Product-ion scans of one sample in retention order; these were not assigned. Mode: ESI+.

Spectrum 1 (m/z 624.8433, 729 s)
216.924   999, 226.952   667, 158.963   400, 404.925   287, 200.950   264, 519.879   219, 242.917   216, 217.945   200, 363.197   193, 229.961   187, 365.039   187, 298.910   180, 336.920   180, 172.028   174, 212.091   174, 286.901   174, 366.901   174, 227.953   168

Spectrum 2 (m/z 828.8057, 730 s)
226.953   999, 420.884   755, 430.914   453, 352.899   405, 228.972   264, 294.949   254, 200.952   237, 216.930   227, 135.007   216, 218.925   216, 404.928   216, 158.963   213, 308.993   213, 345.250   213, 363.915   213, 421.916   199, 474.924   199, 692.835   199

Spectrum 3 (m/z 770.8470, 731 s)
226.951   999, 430.912   292, 362.927   268, 158.964   207, 294.937   191, 598.877   89, 428.906   81, 583.817   80, 228.962   79, 628.814   71, 437.193   69, 231.137   66, 745.248   66, 227.955   64, 531.873   60, 570.854   59, 242.942   57, 441.151   57

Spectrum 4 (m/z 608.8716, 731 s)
200.951   999, 336.928   204, 270.974   147, 132.962   103, 226.946   99, 438.330   90, 606.411   76, 201.950   73, 470.343   73, 606.514   73, 394.308   72, 511.136   70, 559.857   70, 135.021   69, 158.960   67, 329.165   67, 191.107   66, 395.320   66

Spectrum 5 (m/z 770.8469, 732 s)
226.951   999, 362.926   415, 294.935   184, 430.915   175, 432.938   106, 498.898   102, 363.927   93, 296.942   85, 362.872   85, 574.196   85, 158.968   82, 228.956   82, 343.135   80, 261.903   77, 363.300   74, 134.998   73, 465.019   73, 446.913   71

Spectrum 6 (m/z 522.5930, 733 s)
522.597   999, 304.163   106, 140.964   100, 184.891   93, 132.987   88, 221.921   83, 252.887   80, 226.949   78, 236.918   78, 200.950   72, 419.161   72, 242.278   69, 249.116   69, 267.121   69, 350.197   69, 204.105   65, 519.544   65, 107.964   64

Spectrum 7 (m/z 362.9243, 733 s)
158.964   999, 226.949   370, 179.144   226, 240.057   200, 168.145   144, 230.055   132, 180.148   130, 344.227   125, 232.053   123, 264.211   120, 90.975   113, 241.066   108, 123.083   104, 235.173   90, 251.961   90, 341.136   90, 231.067   85, 159.964   82

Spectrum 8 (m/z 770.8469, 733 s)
226.949   999, 362.926   653, 430.918   346, 294.937   329, 431.914   156, 498.900   127, 363.930   126, 265.974   120, 200.953   115, 226.999   115, 660.775   115, 420.882   113, 227.953   109, 488.896   109, 132.985   106, 184.070   102, 186.130   98, 364.937   98

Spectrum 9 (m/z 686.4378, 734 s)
686.444   999, 226.950   556, 430.920   316, 216.924   228, 158.961   222, 462.872   222, 446.905   219, 257.158   216, 243.935   210, 442.925   179, 226.993   176, 456.859   176, 608.967   176, 396.932   170, 684.557   167, 394.875   164, 676.838   164, 294.923   161

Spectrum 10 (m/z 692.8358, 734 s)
226.953   999, 216.922   425, 200.953   321, 336.939   287, 576.383   172, 242.926   169, 377.309   169, 421.901   169, 369.824   166, 218.920   161, 158.965   155, 691.161   155, 349.903   149, 217.940   144, 187.051   141, 352.895   141, 412.959   138, 128.162   135

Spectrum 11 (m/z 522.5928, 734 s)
522.593   999, 227.059   152, 177.166   112, 213.096   112, 519.326   110, 90.975   107, 219.166   105, 441.347   101, 165.956   95, 185.896   95, 270.308   95, 198.111   93, 519.485   86, 181.087   84, 403.310   84, 321.148   82, 401.302   74, 152.050   72

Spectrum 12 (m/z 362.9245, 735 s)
158.964   999, 230.056   590, 226.952   239, 123.080   221, 179.145   197, 90.981   173, 195.092   170, 249.164   170, 273.218   166, 205.150   163, 180.159   157, 242.052   157, 219.111   145, 148.132   136, 231.049   133, 232.057   130, 240.053   130, 361.183   124

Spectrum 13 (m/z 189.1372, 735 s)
134.097   999, 149.120   577, 135.101   221, 148.114   176, 160.112   158, 131.073   92, 174.128   91, 173.109   85, 116.061   80, 128.965   78, 119.968   74, 121.091   71, 159.091   69, 158.096   68, 118.967   62, 150.128   56, 100.956   55, 122.078   54

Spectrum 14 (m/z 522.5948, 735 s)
522.594   999, 158.966   174, 270.316   168, 385.174   168, 250.878   165, 459.402   161, 434.016   149, 520.555   149, 332.154   146, 216.924   143, 136.115   122, 262.119   119, 457.242   116, 520.247   116, 226.945   113, 378.826   113, 227.956   94, 291.118   91

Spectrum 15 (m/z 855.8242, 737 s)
226.949   999, 447.900   377, 431.923   201, 158.964   189, 430.907   174, 257.927   157, 326.897   157, 430.936   157, 420.881   154, 404.909   152, 200.954   147, 216.925   147, 311.925   147, 439.859   145, 218.921   137, 488.860   137, 380.922   135, 394.927   135

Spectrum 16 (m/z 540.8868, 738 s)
200.951   999, 226.950   150, 135.005   144, 449.203   93, 253.143   92, 492.850   78, 538.603   72, 160.969   66, 265.955   65, 339.179   65, 342.773   65, 158.955   63, 254.281   62, 539.250   60, 538.557   57, 242.916   53, 253.102   53, 305.062   50

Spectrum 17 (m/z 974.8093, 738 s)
226.952   999, 430.911   835, 498.899   492, 566.887   374, 158.966   343, 294.931   288, 702.861   257, 362.921   223, 265.967   210, 407.287   195, 770.853   186, 336.913   182, 355.006   176, 499.917   176, 838.846   176, 699.835   173, 503.046   164, 701.826   164

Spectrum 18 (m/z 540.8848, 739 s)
200.953   999, 135.000   309, 132.992   167, 129.986   159, 226.948   159, 415.263   147, 538.350   147, 158.968   142, 270.940   122, 227.956   120, 280.096   117, 303.078   115, 540.879   115, 123.045   102, 167.182   102, 270.974   100, 539.339   100, 267.977   85

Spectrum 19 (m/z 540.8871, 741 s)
200.952   999, 135.006   190, 158.961   153, 175.950   105, 193.079   101, 265.980   101, 475.324   101, 282.319   93, 160.969   84, 479.546   79, 226.960   77, 270.973   77, 203.160   74, 252.963   74, 336.940   65, 283.316   64, 427.275   64, 393.281   62

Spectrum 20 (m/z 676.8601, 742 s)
200.952   999, 336.929   188, 226.949   131, 513.437   101, 430.904   97, 201.954   94, 290.207   91, 234.888   89, 273.043   86, 163.125   85, 135.007   83, 305.132   83, 404.925   81, 446.886   80, 258.151   78, 201.975   77, 378.929   77, 539.166   77

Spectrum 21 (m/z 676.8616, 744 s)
336.927   999, 404.914   688, 472.904   597, 200.953   516, 226.949   170, 268.943   160, 107.962   156, 270.974   156, 158.970   151, 401.935   149, 674.008   137, 469.169   135, 405.939   121, 673.646   121, 393.312   118, 473.901   118, 430.932   107, 202.958   102

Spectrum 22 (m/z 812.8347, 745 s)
150.129   999, 226.953   444, 608.878   401, 472.895   347, 336.929   303, 540.901   193, 206.138   167, 404.918   158, 430.914   145, 158.971   128, 200.951   124, 609.886   121, 469.931   115, 362.931   113, 610.928   113, 135.102   111, 566.896   108, 227.950   106

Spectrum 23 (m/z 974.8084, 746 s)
430.911   999, 362.928   713, 226.951   697, 634.894   410, 566.886   388, 498.905   290, 363.918   267, 227.955   258, 567.890   258, 431.907   248, 404.905   242, 336.936   210, 158.964   200, 880.854   185, 265.964   181, 227.046   178, 500.968   175, 446.920   172

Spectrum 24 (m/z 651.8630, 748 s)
226.952   999, 243.939   288, 158.962   247, 310.937   132, 216.924   130, 268.929   117, 394.885   115, 175.952   113, 446.904   111, 245.944   109, 178.007   105, 309.168   105, 267.088   103, 294.937   103, 390.228   101, 408.248   99, 364.925   97, 242.928   95

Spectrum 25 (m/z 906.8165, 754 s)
226.952   999, 498.904   861, 430.912   702, 294.940   455, 566.886   437, 362.924   380, 158.960   195, 515.889   167, 634.886   150, 245.105   145, 567.880   140, 531.267   137, 660.810   135, 284.909   132, 404.917   132, 344.674   122, 692.825   122, 160.969   117

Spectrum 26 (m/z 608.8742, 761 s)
200.953   999, 158.971   150, 336.926   118, 268.951   91, 249.150   86, 150.127   84, 337.939   84, 129.987   83, 100.083   82, 226.947   80, 243.935   79, 404.901   79, 239.092   77, 291.019   73, 283.226   69, 366.905   67, 360.166   66, 245.139   65

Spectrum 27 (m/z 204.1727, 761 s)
148.109   999, 160.116   511, 175.131   331, 188.144   271, 135.106   230, 93.069   220, 120.083   207, 106.064   197, 180.988   197, 121.090   180, 134.095   160, 149.111   147, 159.106   144, 174.123   127, 130.059   63, 148.180   53

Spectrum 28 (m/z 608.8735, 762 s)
200.953   999, 336.927   909, 404.909   282, 265.961   208, 268.944   187, 226.951   160, 606.437   140, 107.964   136, 404.951   125, 197.971   121, 472.908   111, 474.907   111, 184.980   105, 407.018   103, 270.974   97, 607.292   97, 327.217   95, 158.973   84

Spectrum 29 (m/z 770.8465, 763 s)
226.951   999, 362.927   398, 294.940   393, 430.913   218, 158.964   202, 227.956   202, 184.074   97, 200.955   88, 325.190   87, 159.963   84, 461.297   80, 228.960   78, 573.838   78, 364.933   75, 760.800   74, 431.916   72, 434.898   71, 497.820   70

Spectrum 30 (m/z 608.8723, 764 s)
200.951   999, 336.927   264, 158.962   249, 265.967   240, 337.934   189, 270.977   150, 135.002   115, 201.170   113, 319.224   110, 403.205   110, 409.181   100, 279.081   98, 419.201   98, 268.939   97, 267.058   95, 326.350   91, 404.905   89, 191.071   87

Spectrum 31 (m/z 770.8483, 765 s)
226.951   999, 362.925   519, 294.941   380, 430.915   290, 158.965   247, 293.864   139, 422.885   117, 159.971   98, 327.002   96, 227.966   89, 360.839   81, 446.235   80, 498.096   80, 610.834   80, 206.254   77, 498.900   77, 546.833   75, 599.018   74

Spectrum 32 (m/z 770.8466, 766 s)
226.951   999, 362.927   529, 430.912   285, 294.937   242, 295.943   142, 158.962   133, 227.952   94, 498.902   93, 411.895   82, 394.885   81, 363.934   76, 249.176   75, 268.958   75, 433.746   75, 198.963   71, 432.950   71, 441.297   71, 336.948   70

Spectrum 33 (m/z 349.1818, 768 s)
349.184   999, 280.077   168, 334.123   168, 162.983   157, 293.141   154, 218.042   146, 149.114   134, 216.043   126, 303.137   120, 164.139   117, 257.177   111

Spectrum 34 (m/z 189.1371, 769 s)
149.119   999, 134.097   895, 150.125   309, 135.101   205, 118.069   179, 132.084   176, 161.120   166, 91.053   156, 143.084   156, 146.092   153, 171.084   150, 144.083   140, 189.135   140, 133.067   138, 174.141   138, 175.117   138, 148.110   132, 130.071   127

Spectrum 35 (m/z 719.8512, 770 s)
226.951   999, 243.937   211, 158.961   209, 362.922   143, 404.908   133, 328.894   129, 216.924   127, 336.934   121, 311.928   119, 393.300   113, 329.161   110, 200.956   107, 174.977   102, 310.958   102, 447.897   102, 310.933   96, 259.086   94, 582.293   94

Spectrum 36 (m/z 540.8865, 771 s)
200.951   999, 158.962   222, 194.084   207, 226.950   186, 247.939   186, 173.079   177, 135.003   174, 136.010   171, 129.984   161, 206.134   158, 305.160   155, 268.968   152, 268.299   137, 362.966   137, 379.926   134, 363.064   131, 451.302   128, 472.269   119

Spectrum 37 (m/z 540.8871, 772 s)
200.955   999, 203.003   176, 339.150   169, 123.045   154, 220.896   145, 270.969   142, 158.963   138, 434.077   138, 265.970   130, 407.276   128, 135.002   113, 191.060   109, 336.929   104, 271.058   101, 538.298   101, 129.985   99, 421.217   97, 295.952   92

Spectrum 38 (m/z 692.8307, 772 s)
226.951   999, 352.897   356, 200.949   318, 294.943   274, 158.962   272, 216.924   252, 420.883   210, 433.331   153, 689.540   153, 419.332   137, 173.920   133, 362.322   133, 362.926   128, 217.926   117, 598.853   115, 435.895   110, 278.174   108, 423.045   108

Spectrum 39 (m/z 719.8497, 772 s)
226.953   999, 310.923   355, 158.963   264, 362.923   199, 430.915   191, 456.982   159, 242.944   151, 200.954   148, 294.937   143, 227.949   138, 537.062   136, 205.090   133, 540.911   131, 404.912   126, 445.395   123, 446.906   123, 446.959   123, 421.895   121

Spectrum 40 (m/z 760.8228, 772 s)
226.951   999, 352.897   585, 200.949   435, 336.927   329, 158.963   280, 420.891   242, 243.938   233, 351.075   197, 354.890   186, 216.924   172, 566.895   169, 294.944   162, 201.956   155, 537.233   150, 486.909   148, 227.960   134, 421.903   129, 700.495   125

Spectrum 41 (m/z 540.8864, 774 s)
200.953   999, 158.966   334, 226.953   248, 135.002   223, 403.082   141, 106.953   125, 230.064   123, 379.919   121, 335.113   119, 443.256   113, 405.218   111, 202.960   106, 237.176   104, 334.199   102, 235.130   100, 282.316   98, 336.937   98, 456.863   98

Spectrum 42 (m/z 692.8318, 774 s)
226.950   999, 200.952   455, 216.923   346, 336.927   291, 472.900   188, 283.049   186, 354.894   176, 352.894   134, 228.958   131, 217.941   126, 197.974   124, 326.894   124, 690.612   124, 353.059   119, 621.505   117, 404.915   114, 229.268   112, 311.295   112

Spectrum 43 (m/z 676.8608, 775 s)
336.926   999, 200.950   721, 472.899   565, 404.911   394, 226.951   320, 158.960   198, 498.915   171, 540.909   156, 473.894   142, 542.923   142, 446.914   138, 485.173   136, 405.916   134, 626.378   129, 613.366   125, 339.005   116, 430.929   113, 352.885   109

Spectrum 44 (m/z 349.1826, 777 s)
349.181   999, 164.108   145, 232.055   145, 218.040   136, 347.210   136, 216.049   124, 291.159   119, 217.051   109, 242.056   109, 230.062   107, 333.145   107, 290.154   102, 275.163   92, 136.071   75

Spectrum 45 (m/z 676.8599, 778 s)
200.954   999, 336.927   446, 430.913   219, 446.898   174, 268.951   169, 158.964   153, 270.978   150, 340.137   150, 129.991   136, 243.951   134, 226.951   124, 296.942   124, 335.047   124, 674.545   119, 432.938   117, 265.968   112, 393.300   110, 455.838   110

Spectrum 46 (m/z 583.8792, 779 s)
226.950   999, 158.962   316, 243.940   311, 336.929   300, 339.143   180, 221.115   166, 581.518   159, 273.952   157, 247.019   143, 308.884   143, 193.076   140, 270.986   140, 244.925   138, 265.959   138, 200.952   133, 420.878   133, 315.170   129, 447.287   129

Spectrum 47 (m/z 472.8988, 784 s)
200.951   999, 158.964   479, 378.926   438, 471.250   414, 191.107   384, 268.955   360, 135.002   349, 266.981   337, 176.960   313, 226.214   301, 271.120   290, 202.987   278, 280.906   266, 211.032   248, 335.178   236, 439.214   213, 174.919   201, 404.281   201

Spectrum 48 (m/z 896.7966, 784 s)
226.947   999, 624.850   430, 488.861   413, 692.827   364, 760.827   340, 566.890   332, 430.927   319, 498.892   287, 634.895   274, 420.886   270, 625.833   262, 226.834   246, 242.931   246, 534.202   237, 304.952   233, 625.923   233, 235.126   229, 421.891   225

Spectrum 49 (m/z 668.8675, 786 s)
226.951   999, 430.916   331, 158.966   310, 634.879   263, 362.932   254, 394.894   216, 407.288   207, 200.955   195, 294.942   183, 566.885   172, 336.924   148, 466.235   146, 479.289   136, 558.850   136, 498.886   129, 405.258   122, 228.952   120, 446.883   120

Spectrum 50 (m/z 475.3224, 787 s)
475.327   999, 200.951   113, 243.935   39, 473.256   34, 468.230   28, 136.117   26, 216.919   26, 473.330   23, 135.003   22, 174.953   22, 458.336   22, 132.987   22, 365.960   22, 91.062   20, 158.962   20, 457.288   18, 310.927   18, 160.967   14

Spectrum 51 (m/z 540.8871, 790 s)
200.952   999, 226.951   192, 336.930   125, 268.942   85, 472.287   72, 335.174   70, 538.285   70, 378.923   64, 259.019   60, 442.882   57, 242.925   54, 283.155   54, 538.820   53, 201.972   52, 174.964   51, 539.269   48, 396.995   47, 213.014   46

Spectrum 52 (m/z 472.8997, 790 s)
200.952   999, 216.048   135, 242.944   133, 158.986   129, 174.958   114, 269.784   114, 135.003   108, 471.336   108, 204.959   104, 266.919   104, 470.295   102, 150.129   96, 390.298   94, 272.915   90, 280.899   88, 107.966   86, 226.945   84, 210.925   80

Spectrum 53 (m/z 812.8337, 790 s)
226.951   999, 336.926   903, 404.916   473, 472.900   463, 200.953   274, 158.964   262, 718.846   185, 608.875   171, 362.931   154, 420.894   142, 473.905   140, 227.965   132, 566.897   132, 795.815   120, 514.896   118, 744.862   118, 267.039   116, 307.892   114

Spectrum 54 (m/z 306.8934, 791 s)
305.156   999, 212.239   178, 168.935   126, 200.155   112, 273.165   110, 305.305   102, 184.893   100, 244.874   90, 286.871   82, 213.240   78, 251.091   68, 218.865   66, 249.090   58

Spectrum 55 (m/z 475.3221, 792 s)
475.323   999, 310.905   133, 194.934   126, 200.954   97, 204.961   89, 473.335   85, 345.201   83, 158.960   71, 191.111   71, 287.100   68, 203.908   64, 220.940   64, 272.950   64, 287.039   63, 201.949   59, 473.177   58, 333.132   57, 248.945   54

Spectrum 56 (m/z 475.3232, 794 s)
475.326   999, 200.956   136, 316.942   112, 232.938   110, 134.998   104, 294.942   104, 390.884   104, 158.964   98, 473.335   94, 293.887   90, 370.140   90, 256.905   88, 310.912   88, 290.906   84, 329.872   84, 442.832   84, 414.844   82, 242.919   80

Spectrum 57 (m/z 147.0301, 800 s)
135.105   999, 124.015   891, 106.003   750, 134.096   367, 107.006   236, 107.074   229, 115.056   206, 124.978   206, 104.005   180, 132.002   167, 111.046   164, 116.937   164, 121.086   164, 106.064   154, 122.019   147, 120.080   138

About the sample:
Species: Acropora yongei
Acquired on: maXis
Study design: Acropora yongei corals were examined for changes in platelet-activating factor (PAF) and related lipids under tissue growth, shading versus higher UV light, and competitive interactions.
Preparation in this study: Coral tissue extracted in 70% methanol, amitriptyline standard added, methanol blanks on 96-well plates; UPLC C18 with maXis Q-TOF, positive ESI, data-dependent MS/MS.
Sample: method: C18 UPLC, positive ESI, maXis Q-TOF; material: coral tissue extract; extract: 70% methanol
Title: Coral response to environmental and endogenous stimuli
